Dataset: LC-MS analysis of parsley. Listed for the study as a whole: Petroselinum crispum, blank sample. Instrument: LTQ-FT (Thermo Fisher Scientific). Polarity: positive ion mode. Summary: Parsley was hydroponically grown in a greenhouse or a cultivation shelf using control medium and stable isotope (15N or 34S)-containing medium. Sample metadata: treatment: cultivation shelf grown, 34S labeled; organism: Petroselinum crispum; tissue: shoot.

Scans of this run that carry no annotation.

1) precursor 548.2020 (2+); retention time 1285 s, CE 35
459.4716 999
461.2726 568
372.4693 556
443.4725 509
529.3531 398
363.5438 358
340.2319 339
350.5845 325
415.0308 276
502.3227 272
429.6628 258
309.1035 234
304.7229 221
503.4162 216

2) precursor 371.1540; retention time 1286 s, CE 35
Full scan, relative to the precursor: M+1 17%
325.0875 999
208.7969 432
353.1390 286
267.1727 154
162.9343 128
289.0135 72
354.4290 66
144.9817 62
269.1446 62
352.3045 55
297.1900 53
329.2130 51
162.0656 51
355.3107 50

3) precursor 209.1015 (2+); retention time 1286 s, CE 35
191.0919 999
162.9147 798
181.0682 418
173.0358 157
165.1378 133
145.0055 115
153.0741 115
166.9660 101
193.1036 100
149.0074 94
176.9803 92
128.8847 70
120.9105 60
134.9615 59

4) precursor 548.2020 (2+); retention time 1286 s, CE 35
339.8960 999
443.7241 514
360.3214 236
319.3756 188
512.0380 185
505.5888 179
515.9609 131
503.5430 111
415.0891 106
385.9510 100
401.6365 100
444.6526 99
366.4582 98
296.9946 77

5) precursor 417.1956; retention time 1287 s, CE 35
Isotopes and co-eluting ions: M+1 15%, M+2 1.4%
169.0393 999
399.2381 270
371.1720 236
209.0200 165
324.9479 160
122.9670 135
313.0188 127
370.1495 125
331.1001 87
373.2412 71
162.9303 56
255.2088 46
268.0407 42
393.9953 41

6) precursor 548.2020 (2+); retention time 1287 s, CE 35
476.4237 999
365.9554 961
415.4550 881
364.7367 837
338.9840 805
387.2351 789
472.0458 684
377.1788 581
513.0600 521
368.0205 464
416.8445 455
530.1631 435
294.5780 432
909.7543 426

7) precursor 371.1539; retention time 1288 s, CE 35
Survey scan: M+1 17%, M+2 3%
324.9861 999
353.1353 344
208.9215 225
267.1840 222
162.8031 160
266.2561 141
355.1703 115
326.8812 79
297.1747 63
145.0120 57
327.9948 51
269.1107 50
287.0892 46
283.0470 42

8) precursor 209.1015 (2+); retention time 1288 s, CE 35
162.8957 999
191.0670 874
181.0299 309
173.0529 249
145.0191 146
167.1349 101
148.9495 90
153.0334 74
177.0230 69
178.9252 57
128.8848 55
120.9677 48
165.1835 48
151.1494 45

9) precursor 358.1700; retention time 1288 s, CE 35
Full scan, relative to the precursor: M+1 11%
295.0045 999
258.7593 334
294.3089 150
208.8727 111
114.9803 61
339.7943 42
258.1153 41
178.9007 36
339.1030 33
225.9603 31
162.8632 26
293.3515 26
150.0238 25
240.7658 25

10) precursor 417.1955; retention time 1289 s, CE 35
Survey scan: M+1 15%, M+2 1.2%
168.9778 999
371.1891 367
399.2175 296
208.9298 216
325.0161 200
123.1041 166
331.0674 87
254.9847 61
313.1142 54
363.3901 50
302.6980 48
398.4851 45
381.4388 43
353.1878 40

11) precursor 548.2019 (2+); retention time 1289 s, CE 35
529.7605 999
378.2047 597
368.8589 544
530.8149 519
416.2273 477
534.9207 453
885.8081 402
501.5480 292
296.5789 285
353.6667 285
371.2391 271
308.8317 262
344.2576 257
337.3397 225

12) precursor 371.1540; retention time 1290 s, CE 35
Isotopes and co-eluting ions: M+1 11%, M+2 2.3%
325.0020 999
353.1660 500
267.0205 470
208.9907 185
163.0385 182
145.1358 141
311.1282 127
266.1210 127
309.0630 113
269.0373 110
351.6631 99
327.3061 84
335.1830 83
352.3158 82

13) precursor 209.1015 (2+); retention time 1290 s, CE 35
162.9708 999
191.0929 992
180.9888 305
166.9880 232
145.0512 163
173.1071 144
193.0357 121
165.0024 106
139.0204 104
149.1206 77
162.3453 72
135.1478 63
153.0573 59
151.0141 40

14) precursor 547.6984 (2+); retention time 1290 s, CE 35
339.1163 999
309.1964 336
365.1218 184
373.2537 167
415.1243 166
529.3441 115
417.4185 102
443.6229 90
500.8318 86
442.9350 85
320.1485 69
212.0395 61
470.9664 57
528.2661 55

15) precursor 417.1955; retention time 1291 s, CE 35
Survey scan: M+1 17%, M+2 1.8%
169.0695 999
399.3820 470
208.8837 319
371.1467 217
123.0032 214
324.9947 199
369.2963 126
384.8007 120
254.9877 103
313.1626 83
393.7677 80
397.1859 75
329.1649 70
358.3034 63

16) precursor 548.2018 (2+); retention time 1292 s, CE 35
339.5441 999
309.4452 649
340.1945 540
365.2924 472
445.1445 423
503.5995 258
617.1010 235
508.6411 193
458.2375 192
222.2624 160
419.0939 154
322.4960 150
291.3083 150
525.6086 143

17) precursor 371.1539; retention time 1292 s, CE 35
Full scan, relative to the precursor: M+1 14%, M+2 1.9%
325.1851 999
266.9623 866
353.2198 699
209.0327 493
162.9724 205
355.0697 173
145.0109 171
208.2419 160
281.0296 135
133.0359 123
323.0948 114
328.2142 111
268.8934 104
297.2457 95

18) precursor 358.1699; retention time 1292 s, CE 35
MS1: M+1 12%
295.1038 999
340.6815 611
294.3692 333
259.0121 194
208.7697 123
114.9453 94
150.1766 37
276.8827 32
162.9082 32
240.8391 31
178.9483 29
226.0768 28
132.9920 22
229.1278 14

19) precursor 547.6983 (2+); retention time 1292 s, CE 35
339.1970 999
308.9996 424
415.1333 298
364.9811 236
501.2091 166
296.9701 111
235.0894 106
529.0752 65
264.8846 60
216.9340 56
533.4883 56
233.0326 50
457.0684 47
357.7307 43

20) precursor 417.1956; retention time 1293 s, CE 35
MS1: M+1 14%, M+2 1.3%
169.0807 999
371.0136 742
399.3006 507
208.8730 409
324.9822 330
122.9938 248
312.7045 204
396.9660 204
370.1410 169
373.2213 150
162.8670 132
313.3582 130
144.9359 121
368.7708 112

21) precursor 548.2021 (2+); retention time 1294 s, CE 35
340.2646 999
530.2725 649
366.0722 624
401.2722 399
415.3599 394
470.2417 332
338.7845 252
506.6013 194
208.6689 174
309.4638 171
430.2248 163
450.0031 152
416.2197 139
373.9958 114

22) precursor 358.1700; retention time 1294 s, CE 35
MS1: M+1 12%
295.0624 999
340.8343 693
258.9359 380
258.1957 166
208.8432 131
339.3495 91
114.9260 91
340.0192 43
293.3182 38
276.7483 37
163.0087 37
226.0468 31
150.0830 31
241.0395 30

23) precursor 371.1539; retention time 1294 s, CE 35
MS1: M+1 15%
325.0896 999
353.1604 740
267.0526 234
355.1463 149
209.1055 133
335.0096 115
327.2217 112
342.0640 107
289.0917 99
280.9710 97
266.2479 89
352.2490 86
354.0279 80
191.1272 77

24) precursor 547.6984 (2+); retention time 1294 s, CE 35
339.0950 999
457.1474 279
365.0966 191
308.9849 164
415.0943 163
530.1460 89
529.3266 84
399.0624 78
442.8997 74
288.3969 59
501.8145 54
401.0865 50
220.7566 41
322.3976 41

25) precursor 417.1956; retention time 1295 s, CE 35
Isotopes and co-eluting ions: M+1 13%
169.0826 999
399.1813 792
371.0232 513
325.0375 484
396.8839 362
255.0894 147
123.1237 143
370.3433 127
389.2245 123
253.9174 115
162.9848 108
400.2524 91
281.0969 91
353.1088 86

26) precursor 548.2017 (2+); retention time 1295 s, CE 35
340.2696 999
365.9964 496
309.6109 454
358.7499 382
339.1171 308
470.0635 217
501.5008 166
471.4005 156
530.3988 147
402.3586 129
449.9194 129
375.0022 124
308.9778 123
297.2462 111

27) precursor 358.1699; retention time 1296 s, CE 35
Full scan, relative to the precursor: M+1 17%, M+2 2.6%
295.0540 999
340.7466 490
258.8532 340
294.3258 238
208.8623 146
257.7511 57
115.0126 57
339.6680 40
226.1110 39
240.8700 31
149.9823 31
338.9142 26
163.0229 24
133.0761 17

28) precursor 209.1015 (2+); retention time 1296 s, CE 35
162.8812 999
190.9831 737
181.0048 241
145.0317 105
166.9435 100
172.9126 78
165.0518 65
134.9857 53
153.0804 41
147.0444 40
148.9932 37
121.0949 31
194.1753 31
122.9477 31

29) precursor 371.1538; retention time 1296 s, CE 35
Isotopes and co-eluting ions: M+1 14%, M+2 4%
325.0837 999
353.1507 624
352.3902 309
355.2029 287
209.0714 252
267.0574 225
162.8060 196
295.1699 144
309.2145 129
327.3766 112
185.2101 99
343.3946 98
236.9485 86
289.2280 81

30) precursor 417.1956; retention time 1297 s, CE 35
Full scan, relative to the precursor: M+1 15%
169.0707 999
399.3169 928
371.1107 760
208.8981 584
324.9614 429
313.1873 230
370.0677 209
397.0177 185
394.0897 179
208.2015 146
353.1736 132
369.1190 101
356.7550 100
284.1381 91

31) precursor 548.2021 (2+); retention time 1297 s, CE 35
340.0255 999
339.1560 833
478.2390 814
530.2217 706
297.5629 548
416.2928 545
502.2031 407
386.1389 361
504.5742 308
319.2619 273
378.3680 259
310.3321 221
264.8641 218
366.0825 201

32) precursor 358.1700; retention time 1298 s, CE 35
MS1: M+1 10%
294.7943 999
340.8182 443
258.7915 257
208.9756 83
340.1140 82
114.9495 72
258.1014 58
226.0380 23
178.9312 22
149.9267 21
162.8697 18
132.9484 15
276.9334 13
240.8379 12

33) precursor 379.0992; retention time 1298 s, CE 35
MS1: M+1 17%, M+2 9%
276.0363 999
277.0627 625
312.1815 409
289.0079 362
361.4426 306
359.9235 238
342.9704 215
247.1399 208
272.0075 194
288.0774 189
313.0686 173
275.0743 166
363.2250 146
342.0881 136

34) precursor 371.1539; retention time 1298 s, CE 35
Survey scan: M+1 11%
325.0453 999
353.0928 912
355.1508 333
352.2663 328
267.1521 286
162.8678 231
309.1511 182
281.1365 177
209.1023 175
222.9717 171
237.0465 163
255.1183 158
313.2420 133
220.9261 128

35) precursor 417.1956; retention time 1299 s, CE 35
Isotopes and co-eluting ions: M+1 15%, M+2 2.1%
399.2494 999
169.0454 786
371.1290 595
370.3937 450
209.0450 366
313.2310 255
368.7415 218
393.9478 181
397.1292 174
351.3969 150
400.1879 145
123.0691 132
381.3061 114
325.0222 109

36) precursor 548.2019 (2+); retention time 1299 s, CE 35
340.0210 999
530.3823 598
502.1071 445
366.2791 438
415.4470 406
703.9865 337
268.2391 284
378.2352 257
503.4016 239
416.5188 224
401.2687 191
512.4151 166
309.4847 156
399.4347 130

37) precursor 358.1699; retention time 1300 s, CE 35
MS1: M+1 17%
294.8780 999
340.8239 407
258.8800 236
258.2390 157
208.8060 135
340.1105 132
294.1048 106
114.9891 51
339.0676 35
225.9583 29
150.0452 27
178.9525 25
132.9540 16
241.0230 15

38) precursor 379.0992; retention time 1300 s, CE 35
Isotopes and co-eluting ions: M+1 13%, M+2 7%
276.0352 999
361.2440 522
271.9199 483
360.1477 457
276.9825 368
247.1079 363
333.3351 284
312.1834 282
300.9210 245
313.1558 245
273.1648 192
332.4055 160
288.0629 134
137.0520 126

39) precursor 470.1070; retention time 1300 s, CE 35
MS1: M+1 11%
424.0936 999
378.0457 170
275.9903 86
335.8980 53
360.1555 40
322.0489 32
388.0289 19
334.0195 12

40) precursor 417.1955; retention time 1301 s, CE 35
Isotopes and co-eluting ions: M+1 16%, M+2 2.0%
399.0318 999
169.0053 833
370.7197 580
371.3564 382
397.0789 271
394.2383 270
324.8311 261
328.9775 199
313.2184 191
208.7544 190
353.0037 136
336.8420 133
327.1945 126
335.9178 124

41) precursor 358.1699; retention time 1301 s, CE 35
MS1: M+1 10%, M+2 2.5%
294.9709 999
340.7626 450
258.7599 311
208.8860 117
294.1288 88
340.0119 76
115.0009 52
257.7512 46
240.9912 33
339.2326 30
150.0422 23
178.9838 17
163.1218 16
293.1305 16

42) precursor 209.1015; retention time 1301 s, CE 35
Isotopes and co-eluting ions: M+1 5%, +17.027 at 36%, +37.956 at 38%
162.9006 999
191.1041 481
144.9623 104
181.0648 98
167.0746 66
165.1111 38
149.0866 30
134.9826 27
153.0429 24
173.0957 20
192.1609 19
147.0762 18
139.1178 16
121.0034 15

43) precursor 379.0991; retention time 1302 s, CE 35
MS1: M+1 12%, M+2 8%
276.0560 999
361.1546 848
277.1475 441
246.9734 371
137.1111 305
313.0962 258
272.7897 257
264.8818 204
196.0382 185
351.2773 179
288.8922 168
314.0457 166
341.9735 158
283.2597 152

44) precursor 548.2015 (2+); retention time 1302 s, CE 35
339.5172 999
530.2460 616
465.1528 243
416.2137 227
310.3636 214
449.9621 206
484.1710 177
366.1981 172
415.2999 167
503.6484 162
531.3319 147
385.9221 142
378.1185 127
376.5686 123

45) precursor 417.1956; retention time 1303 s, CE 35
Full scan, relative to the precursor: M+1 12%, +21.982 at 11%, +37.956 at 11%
399.2527 999
169.0450 839
370.7520 387
398.4099 357
371.3933 296
313.1143 213
326.9890 190
351.7274 173
397.1503 140
402.2180 131
394.1487 124
162.8626 121
209.0712 118
353.2501 109

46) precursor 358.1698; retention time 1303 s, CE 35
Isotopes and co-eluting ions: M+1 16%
294.8307 999
340.7230 504
258.9026 295
208.8085 96
257.9061 59
339.6664 59
114.9621 50
178.8665 39
226.1244 24
276.9438 18
162.9962 17
150.0482 17
133.0528 13
292.8497 12

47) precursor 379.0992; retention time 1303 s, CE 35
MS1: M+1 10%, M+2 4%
276.0782 999
361.1962 673
360.0690 658
312.1054 544
280.9290 426
343.2837 400
180.8291 395
333.1748 331
271.9412 316
277.0027 314
302.1452 277
308.7849 271
361.9511 226
136.8928 201

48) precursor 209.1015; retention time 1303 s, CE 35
162.9495 999
191.0317 399
181.1387 106
145.0576 73
167.0960 58
149.0332 29
153.0857 28
139.1103 27
167.9454 26
135.0983 25
172.9155 25
147.1307 21
165.1135 18
123.0188 17

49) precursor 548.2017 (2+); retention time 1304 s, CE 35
339.2219 999
340.2413 894
416.3849 569
309.2858 440
378.1320 405
377.2281 382
456.9771 329
371.2200 327
529.3972 304
399.1340 247
298.4048 235
392.1177 215
325.7633 198
369.2308 178

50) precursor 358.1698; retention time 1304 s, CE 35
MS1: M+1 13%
295.0532 999
340.6524 539
258.8245 322
294.2997 130
208.9560 106
114.8951 60
339.3075 32
240.8839 30
257.8727 29
178.7916 27
225.9259 26
150.1168 24
132.9938 19
162.9110 17

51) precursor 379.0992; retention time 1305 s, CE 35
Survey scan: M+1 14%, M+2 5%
247.1749 999
361.3091 990
277.0432 658
275.9727 657
313.1307 586
370.1927 489
336.1021 487
362.2318 417
281.2927 417
288.9804 412
275.1069 400
331.9696 382
307.3401 377
301.0155 331

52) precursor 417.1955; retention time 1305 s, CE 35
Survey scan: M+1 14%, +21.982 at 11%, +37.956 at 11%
168.9094 999
370.9949 751
399.1350 718
389.4150 276
325.2131 222
329.0215 188
327.1046 187
400.0571 186
324.0996 181
288.2949 165
208.9145 162
337.0024 156
409.0132 131
393.6952 127

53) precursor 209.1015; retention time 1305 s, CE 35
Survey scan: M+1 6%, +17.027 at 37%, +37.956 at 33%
163.0224 999
191.0237 364
181.0362 105
144.9592 85
167.0731 60
149.0439 44
173.0716 40
165.0513 38
167.9050 31
152.9971 30
135.0495 26
193.0992 21
121.0300 20
151.0126 19

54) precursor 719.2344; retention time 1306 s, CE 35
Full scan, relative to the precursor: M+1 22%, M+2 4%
651.7022 999
615.2218 919
546.7821 675
333.0085 341
527.1850 286
573.0112 211

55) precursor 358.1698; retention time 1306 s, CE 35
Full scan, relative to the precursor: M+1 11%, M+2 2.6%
295.0339 999
340.7599 455
258.7343 370
294.2575 180
340.0986 126
208.7826 108
114.9430 75
257.7099 34
178.9371 32
339.2280 28
150.0694 26
163.0035 23
225.9700 18
132.9694 18

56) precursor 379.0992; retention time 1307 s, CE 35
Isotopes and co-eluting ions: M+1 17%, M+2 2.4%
361.3494 999
333.1254 715
288.9864 334
322.3475 305
181.1274 285
313.0469 263
272.0650 251
277.2272 242
335.1769 240
236.1624 189
138.0670 180
313.9661 170
271.1363 165
247.2065 154

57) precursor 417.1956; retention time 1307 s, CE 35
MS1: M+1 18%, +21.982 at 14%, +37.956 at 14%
399.3778 999
169.0502 547
370.9957 526
398.7575 407
313.0548 214
357.3055 200
208.7919 177
328.8657 151
393.9850 143
251.0784 110
228.2117 105
335.2482 101
301.2294 100
400.1812 94

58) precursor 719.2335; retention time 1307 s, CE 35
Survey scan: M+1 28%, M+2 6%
489.2635 999
702.1502 804
587.0866 777
396.9742 776
420.8929 592
527.8283 575
335.2952 562
557.0036 499
586.2297 377
492.9382 221

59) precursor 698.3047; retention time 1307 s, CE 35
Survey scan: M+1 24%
652.2811 999
654.0649 300
472.3538 90
538.2200 79
369.1763 77

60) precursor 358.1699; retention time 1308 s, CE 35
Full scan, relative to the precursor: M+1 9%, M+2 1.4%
294.9256 999
340.6561 505
258.8729 327
294.2756 199
208.8087 132
115.0319 83
258.1716 68
178.9228 31
240.9711 30
226.1734 27
150.0049 24
276.9639 20
132.9456 17
257.3040 17

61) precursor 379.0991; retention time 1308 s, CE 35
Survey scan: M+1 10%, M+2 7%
361.1418 999
360.3970 749
276.0621 568
333.0417 391
247.1402 351
271.9614 326
291.1120 305
335.2081 288
350.0973 286
137.0365 273
162.9676 272
181.0380 242
364.4431 241
373.1421 220

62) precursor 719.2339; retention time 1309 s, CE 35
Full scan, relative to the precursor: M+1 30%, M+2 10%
497.1767 999
701.6021 397
511.1229 375
403.1436 302
482.7606 160

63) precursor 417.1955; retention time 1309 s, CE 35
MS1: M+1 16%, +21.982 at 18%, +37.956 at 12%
399.1325 999
371.2487 688
397.1085 323
169.0780 184
329.1195 140
208.7739 127
370.4238 125
139.1628 123
258.2031 122
313.0090 116
351.3196 114
399.9549 102
353.0097 100
298.3523 96

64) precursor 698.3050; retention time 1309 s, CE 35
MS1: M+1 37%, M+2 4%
565.2531 999
490.7800 864
447.0874 743
535.6270 724
512.0384 643
356.2438 621
652.2452 463
328.1993 455
598.4155 382

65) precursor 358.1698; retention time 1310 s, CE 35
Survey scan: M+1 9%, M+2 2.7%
294.9787 999
258.8544 396
294.3115 269
208.8650 122
115.0067 75
257.8613 54
162.8524 31
276.8820 29
178.9613 26
150.0707 25
225.9895 24
241.0145 19
132.9727 18
208.2378 14

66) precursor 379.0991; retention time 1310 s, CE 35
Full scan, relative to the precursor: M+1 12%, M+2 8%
360.9453 999
246.9937 602
276.1035 481
369.8691 380
180.9112 255
342.9846 246
294.2585 202
194.8818 171
332.1247 160
351.1612 154
361.7060 150
333.1476 145
277.0672 140
317.6897 137

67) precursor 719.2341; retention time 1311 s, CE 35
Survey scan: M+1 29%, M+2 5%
675.0623 999
502.8321 922
492.9265 851
655.3346 602
636.5084 470
379.0329 419
286.7082 418
660.3401 345
510.6539 214

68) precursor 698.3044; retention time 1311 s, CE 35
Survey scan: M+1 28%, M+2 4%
557.5093 999
680.7175 734
403.9929 559
652.2142 307
490.3120 302
394.4276 145

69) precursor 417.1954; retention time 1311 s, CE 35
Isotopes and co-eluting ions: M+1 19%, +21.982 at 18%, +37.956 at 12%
399.2511 999
370.7404 585
169.0858 309
381.3805 211
372.4200 197
373.3756 182
399.8900 177
289.7358 167
163.1545 156
123.0595 141
357.0830 140
208.9062 137
344.4243 129
397.4040 97

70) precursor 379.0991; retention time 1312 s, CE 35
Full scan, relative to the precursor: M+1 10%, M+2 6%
361.1543 999
360.3066 501
246.9928 483
277.0452 269
181.1108 206
288.1143 204
320.8526 179
137.1585 166
362.3199 166
242.9381 165
325.1558 149
350.3270 134
306.7896 126
216.2186 118

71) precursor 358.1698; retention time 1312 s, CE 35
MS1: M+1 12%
294.9549 999
340.7258 615
258.7668 418
294.2320 200
208.9291 138
114.9613 53
178.8317 50
226.0111 35
150.0254 33
163.0214 32
144.8670 14
241.0909 13
277.1047 13
151.0811 12

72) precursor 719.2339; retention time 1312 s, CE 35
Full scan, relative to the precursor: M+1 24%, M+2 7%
702.3275 999
363.9709 733
424.7601 692
553.3836 394
700.8814 364
395.2949 276
494.9630 265
511.3392 237

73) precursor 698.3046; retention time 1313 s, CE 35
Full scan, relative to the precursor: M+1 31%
564.2324 999
654.3881 537
663.5175 508
652.2794 484
535.3654 396
592.4014 379
608.3704 207
315.2525 183

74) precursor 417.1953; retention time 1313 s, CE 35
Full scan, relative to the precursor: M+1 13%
399.2362 999
371.2730 528
169.0159 386
327.2870 194
396.8727 146
122.9200 111
376.2980 111
355.0725 105
178.9442 99
341.0610 99
329.3171 95
380.0390 94
328.2105 93
389.1812 88

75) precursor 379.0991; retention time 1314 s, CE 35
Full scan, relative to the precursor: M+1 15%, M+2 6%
360.3448 999
276.9387 870
361.2056 736
343.1133 576
333.9590 446
305.0995 395
137.0578 340
333.3115 328
289.1420 274
325.0786 244
257.3212 227
317.3238 221
236.9285 208
230.8982 206

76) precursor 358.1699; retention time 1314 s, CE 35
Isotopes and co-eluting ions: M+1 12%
294.9617 999
340.6976 517
258.9338 326
294.2672 174
208.9583 127
339.8591 72
114.9283 70
258.2863 56
178.8605 30
162.9326 26
226.0605 25
277.0266 23
150.0270 19
132.9763 18

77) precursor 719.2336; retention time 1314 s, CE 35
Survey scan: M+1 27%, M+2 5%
385.3602 999
682.6328 998
476.9866 813
496.9280 628
400.3198 331

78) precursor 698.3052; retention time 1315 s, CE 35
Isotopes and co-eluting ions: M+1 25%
568.1434 999
370.2043 657
590.9830 357
383.4580 283
443.5249 191
681.7424 170
661.9493 156
390.9531 149
358.0917 118

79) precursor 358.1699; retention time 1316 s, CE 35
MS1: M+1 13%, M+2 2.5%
294.8432 999
340.7062 480
258.9196 268
208.8676 106
339.9923 66
258.1878 65
114.9185 53
240.8583 31
226.1301 25
162.9311 21
150.0333 19
151.0675 18
339.1338 16
277.0816 15

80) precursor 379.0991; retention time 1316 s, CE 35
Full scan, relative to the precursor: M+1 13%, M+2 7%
246.9516 999
332.8359 821
181.1587 532
321.2249 430
334.1689 377
314.8919 377
355.1532 340
361.3487 340
319.0692 318
336.3320 305
273.9930 250
343.3102 245
163.1104 237
289.0214 213

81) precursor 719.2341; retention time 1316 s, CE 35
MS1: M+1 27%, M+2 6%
395.2496 999
599.2115 811
601.8431 663
379.2702 530
547.7197 476
515.5214 444
548.3539 345

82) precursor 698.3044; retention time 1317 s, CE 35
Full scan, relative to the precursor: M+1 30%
680.1312 999
534.3127 767
635.8983 700
613.8828 692
608.4577 564
490.3062 332
566.2678 315
651.8017 293

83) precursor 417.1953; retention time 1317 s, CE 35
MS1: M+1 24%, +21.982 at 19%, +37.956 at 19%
399.3198 999
370.8781 503
169.0947 232
325.8747 225
324.7651 186
330.6640 152
373.3786 139
268.1543 135
152.0700 113
297.0548 107
327.1235 106
387.2258 101
254.0700 100
285.0484 86

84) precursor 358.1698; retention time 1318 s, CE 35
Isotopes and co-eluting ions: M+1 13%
294.9948 999
340.7780 568
258.9386 329
294.3022 206
208.8906 141
258.2193 79
114.8882 75
339.8536 55
339.0580 28
240.9604 26
162.8593 25
178.9204 24
150.0556 23
276.8750 22

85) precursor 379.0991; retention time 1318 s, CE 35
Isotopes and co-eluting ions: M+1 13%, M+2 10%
360.7561 999
247.0520 946
336.2904 539
276.0534 375
317.0417 310
333.2041 291
196.0883 290
349.0774 289
359.7948 212
315.2150 190
350.1735 173
181.2302 166
362.1240 146
302.1780 140

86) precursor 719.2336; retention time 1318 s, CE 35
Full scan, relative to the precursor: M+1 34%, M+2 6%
620.1537 999
365.1331 594
589.1276 563
700.4438 236
396.4307 163

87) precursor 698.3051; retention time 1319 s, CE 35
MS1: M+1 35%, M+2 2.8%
326.6398 999
656.5345 950
583.3344 753

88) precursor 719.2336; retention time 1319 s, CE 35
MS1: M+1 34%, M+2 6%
623.5131 999
549.5412 550
556.0799 420
615.7018 402
557.8491 227

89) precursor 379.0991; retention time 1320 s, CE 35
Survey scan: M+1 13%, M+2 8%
361.0361 999
247.1256 598
331.2618 443
276.0337 372
180.9611 357
255.2109 213
361.8172 187
137.0194 185
277.0520 171
318.2209 160
333.1345 153
317.1297 142
319.1245 141
377.1163 124

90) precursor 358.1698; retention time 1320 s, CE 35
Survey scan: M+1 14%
294.9586 999
258.8971 349
294.3233 226
208.9436 109
114.8850 74
258.1730 66
226.0194 35
162.9602 29
178.9268 28
150.0830 28
151.0811 26
241.1209 21
276.8651 15
292.8759 13

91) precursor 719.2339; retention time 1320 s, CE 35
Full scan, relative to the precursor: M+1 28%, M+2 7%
599.2021 999
512.9885 766
394.7930 573
421.0190 495
550.9437 456
437.0560 363
701.2652 289
556.5621 285
506.9886 248
699.5427 179
